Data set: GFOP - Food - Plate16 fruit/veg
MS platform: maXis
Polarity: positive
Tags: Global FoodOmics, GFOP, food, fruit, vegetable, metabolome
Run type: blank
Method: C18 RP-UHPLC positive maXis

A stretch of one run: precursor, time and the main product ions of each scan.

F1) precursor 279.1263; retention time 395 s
189.0542:100 131.0480:42 190.0592:15 243.1024:7 159.0439:5

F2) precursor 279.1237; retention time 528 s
189.0558:100 131.0480:47 190.0577:18 201.0542:6 132.0507:5

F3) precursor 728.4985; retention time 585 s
728.4963:100 601.5185:9 603.5381:6

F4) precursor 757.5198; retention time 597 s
757.5172:100 184.0726:25 117.0921:6 447.3007:6 563.3708:4 313.2036:4

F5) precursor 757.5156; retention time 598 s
757.5163:100 184.0731:36 563.3810:5 755.4476:5 505.3498:5 661.6118:5 186.1252:4 389.2506:4

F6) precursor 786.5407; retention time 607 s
786.5399:100 184.0736:33 175.1290:4 117.0928:3 389.2477:3 447.2946:3 621.4145:3 679.4786:3 505.3253:3 563.3729:3 185.0763:3 737.4998:2 233.1768:2 284.8129:2 506.3344:2 622.4211:2

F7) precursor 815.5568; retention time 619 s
815.5582:100 175.1324:6 184.0761:5 447.2884:4 505.3320:4 563.3672:3 389.2521:3 186.1229:3 331.2106:3 621.4207:3 737.5128:2 157.1252:2 215.1465:2 564.3794:2 681.4596:2 244.1687:2 679.4583:2

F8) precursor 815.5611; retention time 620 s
815.5594:100 184.0729:8 117.0911:6 389.2514:5 175.1350:5 505.3309:4 679.4606:4 447.2902:4 157.1062:4 186.1240:4 563.3810:4 795.5432:2 621.4241:2 233.1715:2 284.8098:2

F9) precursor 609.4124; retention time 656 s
609.4108:100 447.3007:7 282.2792:7 310.3131:6

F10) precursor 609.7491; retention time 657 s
609.7468:100 203.0501:5 467.3063:5 563.3687:4 331.2057:4

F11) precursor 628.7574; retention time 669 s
628.7604:100 467.3084:6 621.4218:5 447.2938:5 409.2643:5 313.2043:5 505.3401:4 496.8385:4 389.2515:4

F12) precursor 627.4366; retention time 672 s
624.0316:100 542.0073:46 563.3801:41 624.3778:40 175.1351:31 331.2107:31 625.0395:29 505.3353:29 315.1248:27 625.3998:26 313.2036:25 447.2921:25 467.8075:23 409.7648:22 621.4216:22

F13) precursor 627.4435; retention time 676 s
624.0309:100 447.2961:33 624.3699:31 625.0394:27 283.0941:21 315.1240:19 583.8831:18

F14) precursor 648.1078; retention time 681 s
648.1049:100 447.2907:7 496.3350:7 621.4182:6 115.0767:5 233.1730:5

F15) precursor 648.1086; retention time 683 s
648.1062:100 467.3113:8 389.2455:6 447.2947:6 505.3219:5 322.2045:5 371.2375:5 409.2640:5 563.3878:4 503.3138:3

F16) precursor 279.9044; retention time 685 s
189.0547:100 131.0491:52 190.0589:18 159.0433:15 201.0536:8 161.0598:6 132.0537:5 243.0998:5 261.1128:5

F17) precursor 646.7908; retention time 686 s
621.4194:100 447.2949:89 467.3085:86 505.3309:74 331.2136:73 313.1968:65 389.2556:64 351.2241:64 467.8083:61 409.7660:61 438.2911:56 438.7901:50 175.1348:50 380.7403:48 447.2548:48

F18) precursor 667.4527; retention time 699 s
667.4497:100 438.2953:6 380.2388:5 447.2903:5 452.2869:4 621.4248:4 423.2574:4 394.2438:4 505.3331:3 651.7752:3

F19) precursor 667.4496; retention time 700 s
667.4485:100 505.3365:5 380.2502:4 621.4178:4 394.7477:4 389.2507:4 423.2639:3 447.3030:3 452.7809:3 417.2482:3 313.2052:3 117.0903:3 664.4882:3

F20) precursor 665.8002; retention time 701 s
438.2885:100 417.2411:93 467.3125:93 651.7720:92 563.3821:92 621.4174:89 447.2825:80 409.2764:75 505.3377:70 438.7852:66 117.0923:65 389.2450:65 365.2229:62 545.3662:62 496.3303:58

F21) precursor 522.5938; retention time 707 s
522.5961:100 270.3152:6

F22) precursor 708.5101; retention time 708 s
607.3898:100 663.4509:94 551.3270:85 495.2675:60 552.3313:45 664.4601:41 608.3926:40 496.2704:19 439.2047:12 609.4055:11 665.4579:11 553.3325:9 705.8024:6 663.3660:6 497.2659:4

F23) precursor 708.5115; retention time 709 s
551.3284:100 607.3903:88 663.4545:81 495.2665:58 608.3937:45 664.4548:40 552.3326:36 496.2692:20 665.4633:10 439.2033:8 609.3953:8 553.3336:7 497.2700:4

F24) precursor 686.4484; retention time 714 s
686.4457:100 671.4447:6 591.3643:4 649.4221:4 394.2398:4 475.2886:4 671.1115:4 408.2607:3 423.2697:3 417.2451:3

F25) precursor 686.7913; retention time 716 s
686.7985:100 394.2407:7 452.2856:7 467.3093:7 670.7843:6 481.8066:4

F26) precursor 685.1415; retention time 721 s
683.4284:100 621.4202:93 438.2886:84 351.2214:70 679.4712:68 505.3470:64 467.3117:62 117.0914:59

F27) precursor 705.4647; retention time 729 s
705.4623:100 452.2875:17 394.2453:9 607.4046:9 690.8078:9 423.2602:9 591.3671:9 690.1283:7

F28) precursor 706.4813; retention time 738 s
706.4837:100 563.3807:8 607.3929:7 380.2435:5 495.2700:5 621.4136:5

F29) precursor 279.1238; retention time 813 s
189.0543:100 131.0477:49 190.0550:16 159.0403:6 213.9195:4
